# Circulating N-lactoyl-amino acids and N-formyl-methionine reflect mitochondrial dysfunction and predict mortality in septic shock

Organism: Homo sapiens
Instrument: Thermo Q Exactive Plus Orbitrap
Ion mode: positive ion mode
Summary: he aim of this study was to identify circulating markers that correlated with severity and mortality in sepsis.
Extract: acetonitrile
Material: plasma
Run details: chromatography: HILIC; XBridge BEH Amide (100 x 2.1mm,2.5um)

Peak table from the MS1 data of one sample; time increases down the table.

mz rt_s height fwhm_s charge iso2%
223.075 431 3.0e5 10 - -
120.066 431 2.7e5 24 - -
193.010 431 1.7e5 15 - -
106.050 431 1.3e5 18 - -
142.939 431 9.4e4 72 - -
242.090 431 9.2e4 11 - -
224.113 431 7.9e4 9 - -
724.723 432 9.5e5 15 2 -
196.010 432 4.3e5 14 - -
277.151 432 2.8e5 8 - -
133.061 432 2.1e5 21 - -
182.081 432 1.4e5 21 - -
90.055 432 1.3e5 45 - -
120.011 432 1.2e5 25 - -
227.100 433 1.5e5 6 - -
142.086 433 1.2e5 10 - -
276.156 434 1.8e5 9 - -
192.033 434 1.3e5 25 - -
166.086 434 1.1e5 25 - -
251.160 436 2.1e5 8 - -
284.122 436 1.7e5 9 - -
257.180 436 9.9e4 8 - -
300.096 436 7.5e4 9 - -
233.125 437 7.2e5 8 1 7
262.051 437 1.5e5 15 - -
290.171 437 9.6e4 6 - -
241.118 438 2.2e5 6 - -
657.221 438 1.5e5 6 1 -
206.056 438 1.4e5 16 - -
457.022 438 7.0e4 66 - -
304.187 439 2.1e5 8 1 -
304.162 442 2.9e5 8 1 -
730.238 444 9.0e4 8 1 -
279.155 446 7.1e5 14 1 -
114.066 446 4.2e5 74 - -
245.150 446 2.7e5 11 1 -
217.155 446 1.4e5 9 - -
318.203 446 1.2e5 6 - -
262.140 447 7.6e5 10 1 -
259.140 452 1.7e5 15 1 -
172.108 452 1.2e5 10 - -
188.116 453 4.4e5 6 2 -
375.224 453 2.9e5 6 1 -
70.065 453 7.7e4 13 - -
204.148 455 4.1e5 13 - -
347.167 456 1.7e5 11 - -
244.166 456 1.3e5 14 - -
158.129 457 1.2e5 14 - -
689.211 457 8.4e4 13 - -
399.145 458 5.3e5 18 1 -
214.032 458 1.0e5 57 - -
128.954 460 8.7e5 9 - -
88.076 460 5.2e5 103 - -
242.642 460 2.1e5 8 2 -
186.912 460 1.6e5 66 - -
268.166 460 1.3e5 10 - -
284.889 461 8.6e4 60 - -
236.998 461 8.1e4 72 - -
233.150 465 1.4e5 14 - -
128.954 466 8.0e5 6 - -
144.928 466 2.6e5 69 - -
122.081 467 1.3e6 74 - -
224.139 467 2.3e5 10 1 -
279.686 467 2.0e5 15 2 -
180.904 467 1.8e5 56 - -
278.881 467 7.0e4 51 - -
188.139 469 2.2e5 10 - -
317.218 469 1.1e5 8 - -
164.930 470 6.1e5 53 - -
174.124 471 8.0e4 18 - -
221.150 473 1.0e5 11 - -
254.150 474 9.7e4 17 - -
262.907 476 2.6e5 44 - -
293.171 476 2.0e5 9 1 -
204.134 476 2.0e5 9 - -
289.151 476 6.9e4 13 - -
189.135 478 1.4e6 19 1 -
142.948 478 1.1e6 52 - -
128.954 478 7.6e5 11 - -
158.922 478 1.4e5 268 - -
300.892 478 8.7e4 28 - -
74.097 479 7.0e5 77 - -
164.930 479 5.7e5 9 - -
218.150 479 2.6e5 19 1 -
231.170 479 1.3e5 8 - -
273.156 479 1.0e5 9 - -
127.098 480 2.0e5 4 - -
75.055 481 5.1e5 78 - -
70.065 483 3.8e5 6 - -
197.101 484 8.2e5 11 1 -
114.091 484 4.8e5 4 - -
219.083 484 2.2e5 10 - -
295.078 484 1.2e5 11 - -
175.104 484 1.1e5 12 - -
85.076 484 8.2e4 35 - -
84.081 485 4.9e5 4 - -
155.079 485 2.4e5 26 - -
275.038 485 8.1e4 15 - -
176.116 486 1.4e6 16 1 -
75.055 486 5.4e5 29 - -
158.093 486 5.0e5 16 1 -
70.065 486 4.3e5 16 - -
123.594 486 1.6e5 7 - -
177.061 486 1.5e5 24 - -
213.075 486 1.0e5 14 - -
99.092 486 9.4e4 4 - -
127.098 488 7.2e5 10 1 11
114.091 488 5.0e5 4 - -
100.076 488 4.2e5 31 1 -
118.123 488 3.0e5 115 - -
252.134 488 2.8e5 9 1 -
112.087 488 1.5e5 15 - -
145.108 488 9.8e4 15 - -
349.230 488 7.3e4 10 - -
175.196 489 1.4e5 15 - -
146.980 489 1.2e5 248 - -
147.118 489 1.1e5 17 - -
97.076 489 1.1e5 51 - -
231.069 489 8.7e4 21 - -
98.071 489 7.2e4 335 - -
148.116 490 1.4e6 17 - -
191.077 490 9.1e5 17 1 -
129.102 490 4.3e5 7 1 23
183.110 490 2.7e5 11 - -
311.035 490 1.5e5 19 - -
359.164 490 1.4e5 11 - -
207.051 490 1.2e5 14 - -
175.134 490 1.0e5 7 - -
157.108 490 9.8e4 17 - -
175.107 490 9.6e4 20 - -
273.080 490 8.8e4 17 - -
99.067 490 8.4e4 348 - -
205.092 490 8.1e4 12 - -
134.094 490 7.4e4 27 - -
191.139 491 1.4e6 14 1 -
102.091 491 9.6e5 9 - -
99.092 491 2.9e5 17 - -
289.053 491 2.7e5 19 1 -
116.107 491 1.9e5 12 - -
185.069 491 1.5e5 15 - -
162.126 491 1.4e5 14 - -
113.107 491 1.2e5 12 - -
98.060 491 8.3e4 37 - -
293.218 491 8.0e4 11 - -
327.009 491 7.4e4 27 - -
409.013 491 7.4e4 17 - -
85.065 491 6.9e4 14 - -
98.096 493 3.9e5 12 - -
128.071 493 3.6e5 24 - -
148.110 493 1.5e5 17 - -
190.157 493 1.4e5 12 - -
74.024 493 9.6e4 16 - -
492.114 493 7.5e4 21 - -
260.197 496 1.2e6 7 1 -
179.128 496 4.4e5 10 2 -
129.102 496 4.2e5 13 - -
357.249 496 3.8e5 9 1 -
114.066 496 3.5e5 109 - -
132.077 496 1.3e5 50 - -
147.108 496 1.3e5 10 - -
514.097 496 9.6e4 24 1 -
149.117 496 8.8e4 19 - -
144.102 497 8.4e5 10 1 -
102.091 497 7.4e5 16 - -
186.124 497 1.5e5 13 - -
119.090 497 9.1e4 470 - -
143.118 497 8.3e4 24 - -
209.129 500 1.3e5 11 - -
72.081 500 1.3e5 22 - -
126.091 502 2.0e5 190 - -
144.982 504 2.2e5 267 - -
185.129 504 9.1e4 10 - -
309.166 506 1.3e5 14 1 -
163.108 508 8.0e4 38 - -
176.142 514 3.8e5 11 1 -
130.123 514 3.3e5 13 1 -
197.126 514 2.6e5 10 1 -
151.626 514 1.3e5 15 - -
219.108 514 9.2e4 9 - -
85.040 515 1.7e5 374 - -
158.118 515 1.0e5 14 - -
295.103 515 8.3e4 23 - -
175.136 516 3.4e5 13 - -
175.132 516 7.9e4 11 - -
129.139 518 1.6e5 11 - -
128.954 519 5.1e5 8 - -
170.093 525 5.0e5 70 - -
298.187 529 7.4e5 13 1 -
104.071 530 4.2e5 500 1 -
325.161 530 1.4e5 23 1 -
159.149 538 3.3e5 27 1 -
368.994 538 9.2e4 61 - -
148.061 539 9.7e4 116 - -
116.071 545 1.5e6 58 - -
147.113 545 9.6e5 58 - -
363.036 545 7.3e4 64 - -
235.093 547 1.0e6 80 1 -
367.991 547 7.9e5 66 - -
128.954 547 4.6e5 14 - -
331.054 547 4.5e5 78 - -
177.087 547 4.2e5 263 1 -
389.973 547 3.8e5 66 - -
443.986 547 2.2e5 67 1 -
487.950 547 1.7e5 67 1 -
302.020 547 1.3e5 62 - -
405.947 547 9.6e4 66 - -
487.213 547 7.8e4 20 1 -
509.933 547 7.2e4 70 - -
344.014 549 2.0e5 60 - -
315.099 549 1.3e5 79 - -
132.077 549 6.9e4 24 - -
465.968 550 2.7e5 67 - -
383.965 550 1.2e5 64 1 -
315.095 550 8.9e4 42 - -
324.002 550 7.1e4 64 - -
175.144 563 7.6e5 20 - -
214.032 564 1.9e5 128 - -
89.035 564 1.4e5 473 - -
128.954 578 5.2e5 24 - -
128.954 587 5.4e5 5 - -
128.954 595 5.7e5 10 - -
128.954 608 6.0e5 16 - -
128.954 619 6.2e5 9 - -
128.954 630 6.4e5 8 - -
156.077 630 5.9e5 95 - -
242.907 630 8.4e4 200 - -
339.038 639 8.7e4 190 - -
114.066 641 2.5e5 18 - -
142.948 642 8.7e5 200 - -
128.954 642 6.6e5 14 - -
220.925 642 3.2e5 236 - -
128.954 658 6.1e5 93 - -
118.086 659 1.4e6 44 - -
114.066 664 2.4e5 30 - -
300.892 684 1.2e5 213 - -
114.066 689 2.3e5 8 - -
118.086 697 1.4e6 10 - -
142.948 697 7.8e5 10 - -
114.066 697 2.2e5 8 - -
118.086 715 1.4e6 35 - -
142.948 715 7.6e5 83 - -
116.071 715 4.1e5 145 - -
118.086 754 1.2e6 18 - -
215.016 754 2.8e5 164 - -
114.066 756 2.0e5 22 - -
114.066 795 2.0e5 41 - -
126.055 795 1.3e5 194 - -
203.053 795 9.9e4 110 - -
180.087 803 1.2e5 211 - -
135.081 806 2.1e5 149 - -
346.020 806 1.2e5 134 - -
124.039 806 7.7e4 225 - -
168.998 813 1.1e5 63 - -
214.090 815 2.8e5 113 - -
176.962 815 2.6e5 127 - -
119.086 815 1.9e5 153 - -
276.921 815 7.8e4 229 - -
198.944 816 2.7e5 119 - -
114.066 823 2.0e5 21 - -
118.086 828 1.2e6 66 - -
100.039 829 8.4e4 309 - -
144.066 829 8.2e4 496 - -
118.050 833 7.4e4 136 - -
224.965 840 1.3e5 72 - -
209.990 840 1.1e5 76 1 -
290.906 840 8.1e4 87 - -
208.991 842 1.2e6 74 - -
161.024 842 4.8e5 68 - -
254.975 842 3.4e5 83 - -
157.975 842 8.2e4 100 - -
199.009 844 1.4e5 72 - -
274.932 844 1.3e5 81 - -
240.998 844 1.0e5 57 - -
210.988 844 7.6e4 72 - -
240.000 845 1.4e5 60 1 -
239.001 846 1.5e6 74 - -
317.172 846 9.0e4 9 - -
118.086 847 1.4e6 42 - -
318.939 847 1.7e5 37 1 12
295.190 847 1.5e5 5 - -
313.983 847 1.3e5 59 1 11
88.058 847 1.1e5 127 - -
174.973 847 1.1e5 66 - -
231.066 849 4.7e5 34 1 4
189.058 849 3.2e5 34 1 -
191.074 849 3.2e5 46 1 -
199.001 849 1.1e5 166 - -
259.061 849 1.0e5 73 - -
247.040 849 7.5e4 46 - -
229.051 850 5.6e5 22 1 4
194.118 850 4.0e5 16 1 -
165.022 850 1.4e5 29 - -
134.118 850 9.4e4 27 - -
167.037 850 9.2e4 25 - -
245.024 850 8.5e4 31 - -
172.133 854 1.4e5 9 - -
185.081 854 8.8e4 12 - -
217.107 854 8.7e4 23 - -
276.196 855 1.5e6 6 1 -
122.072 855 2.0e5 14 - -
339.265 855 1.1e5 6 - -
126.066 855 9.6e4 58 - -
223.064 855 7.2e4 12 - -
108.056 855 6.9e4 21 - -
120.056 857 2.4e5 17 1 -
316.189 857 1.9e5 8 1 -
327.008 857 1.3e5 6 - -
329.005 857 1.2e5 8 - -
200.165 857 9.7e4 8 - -
228.196 858 3.0e5 6 1 -
214.180 858 1.2e5 8 - -
399.251 858 7.4e4 6 - -
149.082 858 7.0e4 17 - -
149.024 859 5.0e5 10 1 -
279.159 859 2.3e5 9 1 -
415.212 859 1.4e5 8 1 -
134.071 859 1.3e5 16 - -
288.254 859 1.0e5 9 - -
432.238 859 9.5e4 8 1 -
174.078 859 9.1e4 13 - -
258.243 859 7.1e4 9 - -
313.144 860 5.0e5 12 1 -
91.054 860 2.2e5 12 - -
205.086 860 1.4e5 9 - -
262.238 860 1.2e5 8 - -
228.232 860 8.8e4 9 - -
290.269 862 7.9e5 9 1 -
256.264 862 1.5e5 8 1 -
318.300 862 7.7e4 8 - -
282.279 863 1.2e5 9 1 -
110.071 866 2.6e5 22 - -
125.107 866 1.8e5 8 - -
142.123 866 1.2e5 17 - -
281.049 867 4.0e5 54 - -
263.056 867 2.2e5 74 - -
430.162 867 1.6e5 83 1 -
263.038 867 1.6e5 51 - -
188.176 867 1.5e5 47 1 -
261.077 867 1.1e5 75 - -
128.107 867 1.1e5 40 - -
258.279 867 1.0e5 8 - -
297.022 867 8.2e4 62 - -
122.097 868 6.8e5 6 1 -
172.170 868 8.0e4 6 - -
274.274 871 1.7e5 6 - -
246.243 873 2.4e5 6 1 -
118.086 876 8.6e5 36 - -
339.038 876 1.2e5 47 1 -
218.212 876 7.1e4 6 - -
139.123 877 1.2e5 6 - -
346.311 880 1.0e5 8 1 -
304.300 881 1.6e5 9 1 -
348.326 882 9.5e4 8 - -
88.076 884 9.2e5 32 - -
230.248 884 4.2e5 6 1 -
289.072 885 1.7e5 61 1 -
224.095 885 1.5e5 56 - -
315.068 885 1.1e5 36 1 18
97.076 885 9.6e4 32 - -
359.125 886 3.6e5 66 - -
396.916 886 1.1e5 41 1 -
391.961 886 1.1e5 39 1 -
330.098 886 1.0e5 67 - -
223.045 886 9.4e4 60 - -
202.217 888 1.6e5 5 - -
375.098 892 7.7e4 66 - -
191.154 895 1.5e5 16 1 -
165.139 897 9.5e4 10 - -
88.076 898 1.1e6 26 - -
400.888 898 7.9e4 54 1 -
177.139 901 2.1e5 9 1 -
137.107 902 3.1e5 13 1 -
120.081 902 2.4e5 13 1 -
